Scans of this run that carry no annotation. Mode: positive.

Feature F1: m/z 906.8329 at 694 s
     peak_mz  abundance %
-------------------------
    226.9511           51
    265.9640           14
    362.9289          100
    430.9137           58
    498.9017           23
    499.9165           15
    566.8931           41
    634.8786           15
    676.8757           15
    766.5861           14

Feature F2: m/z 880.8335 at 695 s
     peak_mz  abundance %
-------------------------
    135.0046           46
    200.9527           67
    226.9538           61
    362.9279           83
    404.9197           46
    430.9186           48
    469.9395           46
    472.9054           72
    474.9542          100
    542.9503           61

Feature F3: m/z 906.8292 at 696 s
     peak_mz  abundance %
-------------------------
    200.9523           20
    226.9505           63
    270.9767           18
    362.9281           66
    430.9175          100
    431.9235           16
    498.9052           51
    566.8972           22
    634.8773           24
    702.8857           16

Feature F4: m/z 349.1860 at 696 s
     peak_mz  abundance %
-------------------------
    244.1031           21
    262.2163            9
    304.2142           25
    306.0950           13
    347.2058           16
    349.1862          100

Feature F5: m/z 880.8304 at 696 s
     peak_mz  abundance %
-------------------------
    217.1033           51
    226.9553           68
    242.9292           37
    404.9196           37
    404.9556           36
    472.9097           39
    537.9276           36
    540.8894           41
    608.8850          100
    676.8860           38

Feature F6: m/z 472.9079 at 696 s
     peak_mz  abundance %
-------------------------
    135.0029           62
    184.9783           30
    200.9527          100
    226.9579           43
    281.1444           45
    329.1677           33
    343.2270           34
    378.1489           32
    431.3896           30
    471.3317           44

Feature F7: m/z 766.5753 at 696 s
     peak_mz  abundance %
-------------------------
    200.9488           51
    226.9535          100
    270.9800           28
    362.9299           49
    430.9171           89
    488.8701           28
    498.9059           54
    564.8862           29
    634.8796           46
    766.5807           53

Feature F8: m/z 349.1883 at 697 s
     peak_mz  abundance %
-------------------------
    129.9831           14
    137.0587           16
    238.9473            8
    288.1587            7
    349.1865          100

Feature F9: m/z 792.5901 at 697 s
     peak_mz  abundance %
-------------------------
    184.0732           77
    226.9542           95
    294.9345           72
    393.1956           59
    430.9185           59
    472.9132           71
    721.6031           67
    733.5371           68
    735.5621           63
    792.5827          100

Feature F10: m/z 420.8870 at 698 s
     peak_mz  abundance %
-------------------------
    146.9878           61
    158.9677           86
    216.9269           79
    217.0435           43
    218.9240           49
    222.1781           47
    226.9511           87
    321.1470           48
    419.2409           42
    419.2786          100

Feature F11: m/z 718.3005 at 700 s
     peak_mz  abundance %
-------------------------
    179.9753           29
    184.0750           88
    200.9496           32
    226.9533           81
    242.9276          100
    362.9241           30
    379.9243           37
    447.9078           31
    647.5551           69
    648.5587           46

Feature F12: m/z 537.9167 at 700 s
     peak_mz  abundance %
-------------------------
     92.9773           29
    129.9868           46
    197.9759           27
    200.9534          100
    226.9518           35
    239.1226           23
    265.9630           39
    298.2558           26
    378.1102           23
    422.8632           23

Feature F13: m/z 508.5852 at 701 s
     peak_mz  abundance %
-------------------------
    129.9864           16
    175.9610            8
    207.2063            8
    209.0898           10
    254.2912           16
    282.3169            9
    371.1419           10
    492.5525            9
    492.7546            9
    508.5840          100

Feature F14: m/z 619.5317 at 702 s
     peak_mz  abundance %
-------------------------
     97.0667           22
    137.1379           23
    141.9881           25
    226.9544           50
    254.2943           26
    282.3236           23
    350.9241           22
    369.0667           29
    617.5369           26
    619.5322          100

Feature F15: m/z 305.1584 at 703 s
     peak_mz  abundance %
-------------------------
     91.0541           46
    212.2381           51
    275.1504           41
    303.1425           31
    305.1601          100

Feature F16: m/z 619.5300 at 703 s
     peak_mz  abundance %
-------------------------
    132.9886           15
    158.9659           15
    162.9324           15
    184.9783           15
    200.9605           17
    226.9540           26
    235.0958           13
    242.9416           16
    488.8834           13
    619.5297          100

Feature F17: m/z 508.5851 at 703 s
     peak_mz  abundance %
-------------------------
    226.9469            9
    242.2937            8
    249.0973           10
    257.2672           10
    270.3305           11
    331.2471            9
    405.2240           11
    473.2524            9
    506.3458           12
    508.5847          100

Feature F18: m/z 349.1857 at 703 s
     peak_mz  abundance %
-------------------------
    205.0917           27
    219.0183           26
    234.9768           17
    240.0560           26
    307.1544           23
    332.1497           20
    347.1168           14
    347.1613           17
    347.2540           36
    349.1873          100

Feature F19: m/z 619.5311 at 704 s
     peak_mz  abundance %
-------------------------
    129.9899           14
    200.9517           23
    226.9522           33
    298.9126           14
    313.2852           18
    335.2763           16
    520.5958           14
    550.3646           15
    617.3639           14
    619.5294          100

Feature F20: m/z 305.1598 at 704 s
     peak_mz  abundance %
-------------------------
     91.0554           48
     92.0566           36
    124.0841           41
    128.0706           39
    142.1210          100
    212.2462           85
    260.1385           36
    275.1633           59
    290.1722           37
    305.1590           98

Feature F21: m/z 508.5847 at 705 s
     peak_mz  abundance %
-------------------------
    129.9854            9
    135.0137            7
    150.1267            8
    265.9680            8
    270.3285            8
    276.9356            8
    286.3204            8
    303.0385            8
    371.1698            7
    508.5852          100

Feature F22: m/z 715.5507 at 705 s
     peak_mz  abundance %
-------------------------
    184.0781           26
    226.9534           37
    242.9337           22
    352.8991           21
    378.9029           32
    385.1902           23
    646.5436           40
    647.5610          100
    648.5661           81
    649.5613           34

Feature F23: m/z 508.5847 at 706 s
     peak_mz  abundance %
-------------------------
    107.9665           10
    129.9899            8
    251.1274            9
    256.3034            9
    267.0662           10
    353.1272            8
    371.1629            8
    493.5457            9
    505.8375            9
    508.5859          100

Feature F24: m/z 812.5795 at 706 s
     peak_mz  abundance %
-------------------------
    150.1288          100
    184.0723           22
    200.9521           10
    226.9541           33
    265.9616           12
    336.9261           11
    401.9322           15
    404.9189           12
    430.9225           11
    810.5906           10

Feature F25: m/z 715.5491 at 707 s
     peak_mz  abundance %
-------------------------
    193.0993           11
    226.9569           21
    265.9594           18
    421.9143           10
    446.0836           10
    508.5941           13
    647.5620          100
    648.5660           65
    648.6516           10
    650.5741           13

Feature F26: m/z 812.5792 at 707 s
     peak_mz  abundance %
-------------------------
    150.1288          100
    151.1319           16
    184.0715           13
    208.0016            9
    226.9528           10
    336.9299            8
    338.9633           10
    404.9101           13
    474.9396            8
    742.5724            8

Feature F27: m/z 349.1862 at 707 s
     peak_mz  abundance %
-------------------------
    137.0983           26
    148.1071           34
    166.0617           21
    214.2466           33
    219.0507           19
    226.0424           23
    235.0928           34
    332.2258           22
    347.2095           29
    349.1844          100

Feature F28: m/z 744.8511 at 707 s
     peak_mz  abundance %
-------------------------
    184.0743           57
    226.9490           91
    336.9233           79
    404.9174           60
    430.9135           56
    472.9082           46
    540.8989          100
    605.5618           55
    606.5472           64
    744.8556           44

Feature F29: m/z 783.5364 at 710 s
     peak_mz  abundance %
-------------------------
    158.9641           45
    226.9546           65
    242.9326           25
    430.9410           23
    498.8967           22
    647.5652          100
    648.5687           90
    649.5757           39
    663.4803           30
    781.5773           23

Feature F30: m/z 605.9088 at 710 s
     peak_mz  abundance %
-------------------------
    158.9626           40
    181.0824           18
    200.9539          100
    226.9519           97
    249.1538           17
    265.9676           38
    307.1579           22
    335.0540           18
    434.8854           21
    459.8535           17

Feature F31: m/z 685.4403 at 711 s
     peak_mz  abundance %
-------------------------
    140.9584           11
    150.9789           14
    158.9632           17
    226.9547           19
    352.9066           15
    394.9063           12
    434.8979           12
    619.5322          100
    620.5262           48
    685.4395           56

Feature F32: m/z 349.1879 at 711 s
     peak_mz  abundance %
-------------------------
    240.0468           18
    332.1569           22
    349.1849          100

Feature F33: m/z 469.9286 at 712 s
     peak_mz  abundance %
-------------------------
    128.9505           39
    129.9877          100
    131.9944           42
    181.9457           32
    197.9744           33
    200.9540           64
    226.9559           56
    226.9829           41
    336.2025           44
    468.3425           36

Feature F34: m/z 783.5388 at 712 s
     peak_mz  abundance %
-------------------------
    122.0934           12
    158.9608           13
    169.1976           12
    175.9636           12
    184.0688           17
    267.9646           12
    558.2975           13
    647.5611          100
    648.5633           34
    742.3862           12

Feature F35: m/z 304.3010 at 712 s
     peak_mz  abundance %
-------------------------
     91.0530           79
    158.9633           58
    177.0530           32
    212.2393          100
    214.1534           22
    260.1995           28
    276.1678           49
    302.1903           60

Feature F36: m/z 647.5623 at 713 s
     peak_mz  abundance %
-------------------------
    134.9998           10
    226.9533           18
    282.3174           11
    283.3210           10
    307.2651           15
    425.0351           10
    496.5391           10
    524.6021           11
    645.4926           16
    647.5627          100

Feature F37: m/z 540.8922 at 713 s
     peak_mz  abundance %
-------------------------
    134.0211           19
    135.0040           50
    197.9789           20
    200.9545          100
    226.9556           21
    256.2818           20
    282.2768           22
    283.3210           20
    323.1438           20
    539.3687           22

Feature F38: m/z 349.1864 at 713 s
     peak_mz  abundance %
-------------------------
    194.0824           17
    237.0222           21
    279.1657           16
    291.1835           14
    296.2485           13
    321.1470           18
    349.1865          100

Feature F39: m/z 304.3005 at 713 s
     peak_mz  abundance %
-------------------------
     91.0511          100
    212.2411           74
    214.2437           43
    218.0827           47
    287.1494           42
    302.1973           24

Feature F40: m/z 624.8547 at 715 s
     peak_mz  abundance %
-------------------------
    158.9640           49
    200.9479           58
    216.9275           66
    226.9550          100
    243.9422           37
    341.3072           34
    404.9316           34
    437.2086           33
    622.0264           34
    622.4285           39

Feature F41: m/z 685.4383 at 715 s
     peak_mz  abundance %
-------------------------
     90.9771           14
    135.0137           14
    158.9661           14
    226.9483           18
    613.3354           16
    615.5056           18
    617.3540           17
    619.5364           42
    683.4311           16
    685.4440          100

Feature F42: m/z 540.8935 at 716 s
     peak_mz  abundance %
-------------------------
    129.9902           69
    135.0045           56
    200.9532          100
    226.9529           97
    265.9657           34
    268.9591           28
    269.0799           28
    270.9853           32
    282.2935           38
    282.3170           37

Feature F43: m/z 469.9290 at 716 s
     peak_mz  abundance %
-------------------------
    116.0534           26
    129.9878          100
    148.0030           23
    158.9649           31
    197.9746           43
    200.9562           24
    265.9644           23
    310.9365           23
    335.2180           22
    382.8307           22

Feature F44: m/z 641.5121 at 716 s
     peak_mz  abundance %
-------------------------
    153.1336           38
    216.9237           50
    226.9534           70
    283.2630           41
    304.9749           45
    359.2420           38
    373.2421           40
    378.9195           38
    415.8655           39
    641.5103          100

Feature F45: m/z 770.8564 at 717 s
     peak_mz  abundance %
-------------------------
    184.0742           42
    226.9530          100
    294.9429            7
    362.9280           51
    363.9308            7
    430.9158           28
    767.5607            7
    767.8375            7
    768.5560           15
    768.5938            7

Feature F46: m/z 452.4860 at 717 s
     peak_mz  abundance %
-------------------------
    135.0044            8
    144.9309            8
    158.9684           10
    189.0143            9
    200.2005            8
    228.2381           11
    246.9315            8
    265.1410            8
    413.2074            7
    452.4883          100

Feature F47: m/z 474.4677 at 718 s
     peak_mz  abundance %
-------------------------
    132.9874           30
    135.0042           49
    158.9633           32
    200.9530          100
    201.0673           32
    270.9734           36
    337.2653           34
    369.1203           23
    472.3245           30
    474.4717           51

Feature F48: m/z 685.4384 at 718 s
     peak_mz  abundance %
-------------------------
    129.9899           15
    150.1256           34
    226.9521           33
    237.1448           14
    298.9139           16
    309.9932           15
    337.0497           16
    483.2451           17
    617.5172           17
    685.4410          100

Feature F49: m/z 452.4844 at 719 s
     peak_mz  abundance %
-------------------------
     90.9771            8
    112.1188            8
    130.1239            8
    158.9659           10
    215.2645            8
    228.2363           14
    256.2689            9
    413.2802           10
    450.2378            9
    452.4839          100

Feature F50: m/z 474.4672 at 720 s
     peak_mz  abundance %
-------------------------
    135.0018          100
    142.9407           43
    196.1033           43
    200.9595           51
    201.9346           43
    223.0868           47
    260.9995           38
    270.0733           38
    417.3035           38
    433.4092           48

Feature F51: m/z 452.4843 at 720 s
     peak_mz  abundance %
-------------------------
    116.0513            9
    158.9583           10
    200.1998           12
    201.2000           11
    228.2320           10
    248.9497           12
    256.2633            9
    320.1278            9
    450.2927            9
    452.4855          100

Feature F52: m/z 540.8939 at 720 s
     peak_mz  abundance %
-------------------------
    123.0465           18
    129.9863           25
    135.0021           26
    200.9522          100
    201.9544           16
    254.2898           16
    283.2804           15
    452.7878           16
    493.5413           24
    538.5948           22

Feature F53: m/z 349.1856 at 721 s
     peak_mz  abundance %
-------------------------
    121.0589           21
    145.9569           15
    150.1256           22
    164.9454           18
    179.0713           20
    213.1207           19
    243.2085           22
    247.1255           18
    261.1506           18
    349.1835          100

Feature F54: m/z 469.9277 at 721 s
     peak_mz  abundance %
-------------------------
    123.0421           23
    129.9886          100
    158.9650           31
    200.9553           41
    221.9676           18
    288.9261           22
    329.1713           18
    416.8767           22
    425.3182           19
    467.5067           20

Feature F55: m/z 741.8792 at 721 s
     peak_mz  abundance %
-------------------------
    173.0847           35
    184.0737           57
    200.9524           65
    226.9521           88
    265.9634           69
    336.9289          100
    362.9253           49
    381.2979           39
    404.9213           46
    472.9128           52

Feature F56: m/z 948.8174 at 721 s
     peak_mz  abundance %
-------------------------
    226.9545          100
    265.9647           47
    294.9345           22
    296.9442           23
    362.9302           32
    469.9287           35
    540.9065           39
    605.9125           36
    608.8693           60
    676.9016           27

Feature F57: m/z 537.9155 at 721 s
     peak_mz  abundance %
-------------------------
    129.9909           94
    162.9425           29
    174.9487           29
    200.9546          100
    265.9643           82
    281.2926           26
    282.2767           77
    283.2976           52
    300.2974           26
    300.3216           29

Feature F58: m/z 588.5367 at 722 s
     peak_mz  abundance %
-------------------------
    102.9776           20
    158.9661           27
    225.0620           19
    226.9566           16
    227.9554           23
    230.9369           17
    298.9057           17
    336.9474           18
    564.2430           15
    588.5325          100

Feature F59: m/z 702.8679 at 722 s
     peak_mz  abundance %
-------------------------
    158.9642           15
    226.9530          100
    227.9567            6
    228.9561           10
    294.9410            5
    337.2836            5
    362.9285           43
    363.0013            5
    400.8610            5
    430.9194            5

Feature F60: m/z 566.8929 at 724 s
     peak_mz  abundance %
-------------------------
    135.0044            7
    158.9651           46
    226.9531          100
    236.2415            5
    264.2714           17
    265.2696            7
    270.3186            4
    315.9079            4
    362.9293            5
    434.9033            4

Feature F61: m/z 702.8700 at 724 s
     peak_mz  abundance %
-------------------------
    158.9641           19
    184.0743           14
    226.9531          100
    294.9417           13
    295.9402            5
    337.2824            6
    362.9274           36
    363.9383            9
    364.9339            9
    430.9174           16

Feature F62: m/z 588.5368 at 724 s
     peak_mz  abundance %
-------------------------
     82.9467           21
    135.0005           36
    202.8066           21
    226.9531           55
    245.9849           19
    316.2002           21
    336.9328           29
    389.2710           21
    586.5518           25
    588.5367          100

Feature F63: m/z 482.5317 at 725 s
     peak_mz  abundance %
-------------------------
    129.9903           15
    162.9374           12
    216.9233           14
    226.2698           13
    254.2835           13
    272.2986           13
    282.3195           19
    439.1582           14
    464.5220           16
    482.5297          100

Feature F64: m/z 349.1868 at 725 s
     peak_mz  abundance %
-------------------------
    129.9899           22
    142.0735           20
    160.1071           16
    174.1284           16
    210.1069           20
    283.1234           15
    293.1395            9
    324.0854            5
    349.1832          100

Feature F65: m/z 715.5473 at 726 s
     peak_mz  abundance %
-------------------------
     95.0848           27
    158.9641           26
    183.0911           25
    226.9539          100
    239.9728           29
    242.9302           42
    378.9195           26
    497.8482           38
    647.5616           96
    713.7811           27

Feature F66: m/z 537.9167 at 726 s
     peak_mz  abundance %
-------------------------
    129.9875           90
    131.8801           26
    200.9550          100
    235.1386           31
    257.2640           26
    265.9691           38
    266.1011           26
    282.3235           49
    288.3175           29
    310.9295           29

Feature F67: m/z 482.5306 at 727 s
     peak_mz  abundance %
-------------------------
    200.9523           31
    218.9211           24
    249.1413           24
    259.2869           26
    283.3210           31
    296.3341           32
    463.1927           29
    464.5256           29
    480.5229           39
    482.5329          100

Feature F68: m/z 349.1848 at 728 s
     peak_mz  abundance %
-------------------------
    150.1315           39
    240.0591           31
    332.2258           13
    335.2289            7
    347.0315            8
    347.1613           17
    349.1842          100

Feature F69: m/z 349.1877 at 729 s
     peak_mz  abundance %
-------------------------
    177.1457           12
    222.1159           12
    237.1080           11
    251.1211           15
    261.1828           12
    280.2008            6
    347.1131           17
    347.1761            9
    347.2392            6
    349.1862          100

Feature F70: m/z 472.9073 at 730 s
     peak_mz  abundance %
-------------------------
    130.9925           33
    135.0035          100
    165.0528           32
    171.0432           34
    197.9750           34
    200.9541           32
    203.1440           42
    242.9137           32
    360.9112           39
    471.3343           49

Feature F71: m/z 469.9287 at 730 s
     peak_mz  abundance %
-------------------------
    129.9896          100
    197.9805           32
    200.9566           21
    219.0949           21
    223.1344           20
    226.9527           37
    230.0667           20
    265.9658           22
    435.2673           25
    467.8301           23

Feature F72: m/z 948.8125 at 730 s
     peak_mz  abundance %
-------------------------
    226.9536          100
    265.9642           58
    336.9319           48
    430.9159           44
    472.9104           39
    537.9144           57
    608.8928           61
    741.8820           56
    745.8499           43
    855.7709           41

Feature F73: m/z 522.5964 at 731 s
     peak_mz  abundance %
-------------------------
    162.9400           16
    181.0877           14
    226.9548           26
    227.9584           16
    268.3035           14
    291.1529           13
    354.8871           13
    477.2657           14
    520.5917           17
    522.5994          100

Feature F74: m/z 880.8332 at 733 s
     peak_mz  abundance %
-------------------------
    226.9525           73
    265.9680           65
    472.9210           81
    474.9218           66
    566.9023           72
    605.9074          100
    608.8792           87
    610.9509           63
    676.8489           85
    746.8899           62

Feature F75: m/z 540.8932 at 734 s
     peak_mz  abundance %
-------------------------
    129.9877           25
    130.0036           19
    135.0063           33
    158.9652           20
    197.9743           35
    200.9526          100
    226.9545           29
    356.2644           20
    492.5496           20
    538.5959           27

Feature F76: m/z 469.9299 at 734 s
     peak_mz  abundance %
-------------------------
    129.9886          100
    158.9870           37
    200.9554           47
    201.9827           32
    221.9794           34
    265.9630           28
    338.3993           28
    343.1938           32
    415.2043           28
    430.1174           28

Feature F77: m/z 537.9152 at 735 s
     peak_mz  abundance %
-------------------------
    129.9898           86
    130.0308           29
    158.9649           70
    200.9527          100
    226.9522           40
    231.1002           30
    254.2861           44
    256.2881           29
    265.9657           29
    335.2544           30

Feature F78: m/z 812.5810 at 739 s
     peak_mz  abundance %
-------------------------
    150.1283          100
    151.1309           17
    184.0732           23
    200.9518           30
    226.9526           33
    294.9414           11
    336.9266           23
    401.9415           10
    404.9166           14
    634.8600            9

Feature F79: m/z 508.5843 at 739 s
     peak_mz  abundance %
-------------------------
    150.1291            4
    200.9460            4
    200.9685            5
    226.9498            4
    254.2872            8
    270.3199            6
    305.1695            5
    321.2790            4
    463.1713            4
    508.5847          100

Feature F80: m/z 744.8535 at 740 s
     peak_mz  abundance %
-------------------------
    120.9888           37
    183.0897           45
    184.0746           90
    200.9540          100
    226.9531           48
    265.9655           67
    336.9314           67
    362.9345           39
    404.9135           38
    605.5634           37

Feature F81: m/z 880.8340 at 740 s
     peak_mz  abundance %
-------------------------
    158.9650           33
    217.1040           28
    226.9525          100
    258.9522           27
    336.9239           62
    401.9495           28
    404.9162           44
    472.9075           58
    498.9041           28
    742.6086           20

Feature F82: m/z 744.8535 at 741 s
     peak_mz  abundance %
-------------------------
    184.0787           53
    226.9525           55
    362.9275           85
    404.9191           46
    472.8999          100
    474.9414           38
    540.8873           40
    605.5437           73
    606.5619           39
    742.5717           63

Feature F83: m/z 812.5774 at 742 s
     peak_mz  abundance %
-------------------------
    150.1277          100
    151.1288           12
    184.0748           14
    226.9527           22
    362.9276            8
    404.9198           10
    430.9168           10
    474.9475            9
    742.5822           13
    810.6019           11

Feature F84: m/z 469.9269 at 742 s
     peak_mz  abundance %
-------------------------
    129.9877          100
    140.1444           27
    153.0548           29
    158.9623           57
    200.9533           53
    215.9629           24
    226.9492           49
    286.0914           25
    350.9726           32
    450.3222           23

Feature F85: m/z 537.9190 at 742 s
     peak_mz  abundance %
-------------------------
    129.9887           66
    158.9684           23
    197.9700           22
    200.9546          100
    226.9524           73
    254.2905           23
    265.9680           20
    283.3210           24
    287.3214           21
    312.8732           21

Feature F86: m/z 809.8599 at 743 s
     peak_mz  abundance %
-------------------------
    135.1062           19
    150.1285          100
    158.9709           10
    200.9657           10
    226.9552           38
    265.9659           19
    362.9368           17
    401.9384           10
    474.3744            9
    743.5763           12

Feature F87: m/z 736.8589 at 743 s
     peak_mz  abundance %
-------------------------
    158.9655           33
    226.9523          100
    321.0222           27
    400.9156           33
    430.9208           44
    455.5022           31
    498.9064           44
    533.9147           34
    702.8788           30
    734.8464           27

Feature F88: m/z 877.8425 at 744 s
     peak_mz  abundance %
-------------------------
    226.9536          100
    272.1180           23
    336.9252           26
    362.9319           42
    404.9128           43
    430.9216           35
    469.9409           28
    472.9121           24
    608.8829           23
    782.8051           25

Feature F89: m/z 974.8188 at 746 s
     peak_mz  abundance %
-------------------------
    226.9518           61
    362.9297           39
    430.9179          100
    498.9015           36
    499.9043           19
    566.8911           18
    630.6223           79
    631.6208           50
    634.8833           18
    702.8576           23

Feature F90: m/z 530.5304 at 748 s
     peak_mz  abundance %
-------------------------
    120.0014           34
    123.9445           32
    129.9945           43
    135.0044           37
    135.0530           29
    150.1315           33
    158.9632           96
    226.9517          100
    249.0785           33
    530.5298           94

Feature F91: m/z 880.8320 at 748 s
     peak_mz  abundance %
-------------------------
    184.0727           58
    226.9522          100
    270.1125           69
    336.9337           48
    404.9052           75
    404.9309           48
    406.9617           54
    430.9324           41
    472.9130           81
    810.5934           44

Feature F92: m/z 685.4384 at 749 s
     peak_mz  abundance %
-------------------------
    150.1318           15
    158.9684           16
    286.9100           18
    294.9311           15
    328.0024           17
    356.0653           14
    434.8877           15
    646.3828           17
    683.4263           18
    685.4367          100

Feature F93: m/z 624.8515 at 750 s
     peak_mz  abundance %
-------------------------
    135.0044           25
    158.9624           27
    200.9534           22
    216.9232           32
    217.1109           18
    226.9537          100
    283.9511           17
    287.9661           18
    294.9435           20
    396.4463           16

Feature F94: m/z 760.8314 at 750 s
     peak_mz  abundance %
-------------------------
    135.0090           23
    200.9503           22
    226.9568          100
    249.1633           21
    268.9461           25
    352.3273           21
    352.8964           25
    488.8861           20
    504.8756           21
    540.8904           21

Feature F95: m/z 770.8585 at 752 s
     peak_mz  abundance %
-------------------------
    158.9675           16
    184.0732           30
    226.9551          100
    294.9381           26
    362.9297           53
    430.9167           64
    431.9272           11
    498.9138           10
    768.5513           13
    768.5883           13

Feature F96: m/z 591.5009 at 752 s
     peak_mz  abundance %
-------------------------
    123.0445           19
    158.9608           21
    226.9498           45
    233.0922           17
    265.9730           17
    366.9097           23
    530.5439           17
    550.5916           17
    589.3803           19
    591.4940          100

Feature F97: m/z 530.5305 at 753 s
     peak_mz  abundance %
-------------------------
     90.9790           11
    123.9400           11
    150.1267           14
    158.9642           24
    226.9490           21
    271.9968           13
    276.9423           12
    307.1544           12
    311.2875           12
    530.5321          100

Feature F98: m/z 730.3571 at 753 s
     peak_mz  abundance %
-------------------------
    336.9218           27
    337.2815           41
    420.8870           27
    591.5063           47
    592.4942           40
    592.5630           29
    685.4372           34
    686.4524           28
    686.5094           28
    730.3578          100

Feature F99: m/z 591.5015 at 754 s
     peak_mz  abundance %
-------------------------
    151.1281           40
    158.9563           30
    234.2726           33
    244.9746           30
    282.3203           44
    298.9160           49
    335.2763           30
    588.5454           31
    588.6651           35
    591.4961          100

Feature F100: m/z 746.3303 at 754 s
     peak_mz  abundance %
-------------------------
    226.9609           71
    336.9308           75
    404.9283           62
    472.9021          100
    474.9522           93
    540.8906           73
    542.9267           45
    605.5602           61
    606.5536           49
    608.8879           53

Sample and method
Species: Homo sapiens
MS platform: maXis
Sample: method: maXis qTOF, positive mode; material: sputum; extract: ethyl acetate then methanol; clinical group: cystic fibrosis
Data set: 4y longitudinal
Tags: cystic fibrosis, sputum
